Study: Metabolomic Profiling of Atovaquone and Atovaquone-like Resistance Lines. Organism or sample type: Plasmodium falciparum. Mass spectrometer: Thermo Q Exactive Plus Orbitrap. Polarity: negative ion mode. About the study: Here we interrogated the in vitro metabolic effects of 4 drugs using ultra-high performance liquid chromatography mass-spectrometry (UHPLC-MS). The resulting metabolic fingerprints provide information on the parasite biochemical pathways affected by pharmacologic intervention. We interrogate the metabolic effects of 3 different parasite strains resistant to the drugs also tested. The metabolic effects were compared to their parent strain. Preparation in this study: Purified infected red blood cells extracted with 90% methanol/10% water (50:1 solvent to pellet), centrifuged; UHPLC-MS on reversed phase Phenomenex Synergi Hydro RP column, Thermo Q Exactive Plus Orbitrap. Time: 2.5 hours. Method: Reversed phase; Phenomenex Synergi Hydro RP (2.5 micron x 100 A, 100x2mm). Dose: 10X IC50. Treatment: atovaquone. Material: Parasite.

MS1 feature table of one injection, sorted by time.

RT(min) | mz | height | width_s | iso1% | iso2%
20.06 | 429.370 | 1.6e5 | 12 | 31 | -
20.06 | 405.253 | 1.3e5 | 8 | - | -
20.06 | 387.243 | 1.2e5 | 12 | 25 | 29
20.06 | 405.276 | 1.2e5 | 16 | - | -
20.06 | 380.245 | 1.1e5 | 7 | - | -
20.06 | 330.265 | 1.0e5 | 7 | - | -
20.06 | 253.142 | 1.0e5 | 6 | - | -
20.06 | 497.396 | 9.0e4 | 15 | - | -
20.07 | 340.250 | 3.1e5 | 6 | 23 | -
20.07 | 438.359 | 2.7e5 | 5 | 26 | -
20.08 | 533.433 | 3.2e5 | 5 | 37 | -
20.08 | 302.190 | 2.3e5 | 6 | 19 | 33
20.08 | 449.174 | 1.1e5 | 18 | 29 | 28
20.08 | 585.344 | 9.8e4 | 5 | 35 | -
20.08 | 638.549 | 9.2e4 | 6 | 38 | -
20.09 | 309.255 | 1.6e5 | 6 | 23 | -
20.09 | 493.365 | 1.5e5 | 7 | 31 | -
20.09 | 459.203 | 1.3e5 | 19 | 29 | -
20.11 | 413.104 | 4.6e5 | 5 | 20 | 7
20.11 | 371.292 | 4.3e5 | 12 | 22 | -
20.11 | 381.276 | 2.5e5 | 7 | 24 | -
20.11 | 473.125 | 1.5e5 | 5 | 22 | -
20.11 | 501.250 | 1.3e5 | 24 | 27 | -
20.11 | 467.245 | 9.0e4 | 8 | - | -
20.12 | 353.281 | 6.8e5 | 8 | 20 | -
20.12 | 401.303 | 6.2e5 | 8 | 23 | -
20.12 | 389.259 | 5.9e5 | 6 | 21 | 31
20.12 | 354.265 | 4.9e5 | 9 | 22 | -
20.12 | 485.233 | 4.3e5 | 6 | 24 | -
20.12 | 435.287 | 3.2e5 | 8 | 27 | -
20.12 | 441.297 | 2.2e5 | 6 | 26 | -
20.12 | 416.277 | 2.1e5 | 6 | - | -
20.12 | 361.250 | 1.8e5 | 6 | 26 | -
20.12 | 449.303 | 1.7e5 | 12 | 28 | -
20.12 | 444.308 | 1.6e5 | 9 | 21 | -
20.12 | 441.334 | 1.6e5 | 11 | 29 | -
20.12 | 580.434 | 1.4e5 | 8 | 35 | -
20.12 | 377.258 | 1.2e5 | 7 | - | -
20.12 | 341.281 | 1.1e5 | 14 | - | -
20.12 | 582.449 | 1.1e5 | 13 | 32 | -
